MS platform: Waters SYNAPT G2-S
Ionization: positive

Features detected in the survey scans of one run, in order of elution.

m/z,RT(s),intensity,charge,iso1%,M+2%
670.581,852,4.6e2,-,-,-
824.354,852,4.2e2,-,-,-
706.528,852,4.1e2,-,-,-
203.126,852,3.5e2,-,-,-
731.551,854,6.4e2,-,-,-
718.539,854,3.9e2,-,-,-
787.624,854,3.5e2,-,-,-
694.057,856,5.1e2,-,-,-
159.061,856,4.9e2,-,-,-
387.140,856,4.5e2,-,-,-
275.163,856,3.7e2,-,-,-
485.312,858,6.6e2,-,-,-
797.193,858,6.4e2,-,-,-
745.563,858,6.2e2,1,72,-
607.381,858,6.1e2,-,-,-
751.601,858,5.6e2,-,-,-
273.167,858,5.0e2,-,-,-
813.634,858,4.9e2,-,-,-
335.130,858,4.9e2,-,-,-
717.524,858,4.8e2,-,-,-
749.570,858,4.3e2,-,-,-
356.074,858,4.3e2,-,-,-
704.581,858,4.1e2,-,-,-
748.599,858,3.7e2,-,-,-
260.185,858,3.6e2,-,-,-
717.535,860,6.5e2,-,-,-
258.898,860,6.4e2,-,-,-
457.302,860,5.4e2,-,-,-
613.077,860,4.7e2,-,-,-
344.285,860,4.5e2,-,-,-
712.637,860,4.2e2,-,-,-
736.578,860,4.0e2,-,-,-
948.432,860,3.4e2,-,-,-
661.492,860,3.1e2,-,-,-
600.470,860,3.0e2,-,-,-
675.544,863,6.0e2,-,-,-
469.340,863,5.8e2,-,-,-
421.243,863,4.6e2,-,-,-
268.850,863,4.4e2,-,-,-
146.992,863,4.2e2,-,-,-
381.185,863,4.0e2,-,-,-
705.569,863,3.4e2,-,-,-
483.375,863,2.9e2,-,-,-
610.203,865,6.1e2,-,-,-
411.149,865,5.5e2,-,-,-
871.219,865,5.4e2,-,-,-
703.513,865,5.3e2,-,-,-
158.091,865,4.9e2,-,-,-
476.179,865,4.7e2,-,-,-
158.958,865,4.0e2,-,-,-
125.065,865,4.0e2,-,-,-
339.347,865,3.9e2,-,-,-
577.465,867,6.8e2,-,-,-
327.079,867,5.2e2,-,-,-
123.070,867,4.5e2,-,-,-
599.461,867,4.3e2,-,-,-
817.665,867,4.2e2,-,-,-
697.684,867,4.2e2,-,-,-
975.809,867,4.1e2,-,-,-
790.642,867,3.2e2,-,-,-
174.072,867,2.5e2,-,-,-
451.183,869,6.1e2,-,-,-
184.885,869,5.3e2,-,-,-
106.944,869,4.7e2,-,-,-
677.461,869,3.7e2,-,-,-
193.104,871,5.2e2,-,-,-
591.350,871,4.5e2,-,-,-
97.947,876,5.3e2,-,-,-
223.986,876,3.8e2,-,-,-
258.888,876,3.2e2,-,-,-
133.969,878,6.3e2,-,-,-
231.903,878,5.9e2,-,-,-
245.878,878,5.7e2,-,-,-
406.180,878,4.7e2,-,-,-
137.102,880,6.5e2,-,-,-
88.995,880,4.5e2,-,-,-
93.968,882,4.8e2,-,-,-
186.897,886,3.1e2,-,-,-
135.985,892,6.1e2,-,-,-
158.944,894,5.3e2,-,-,-
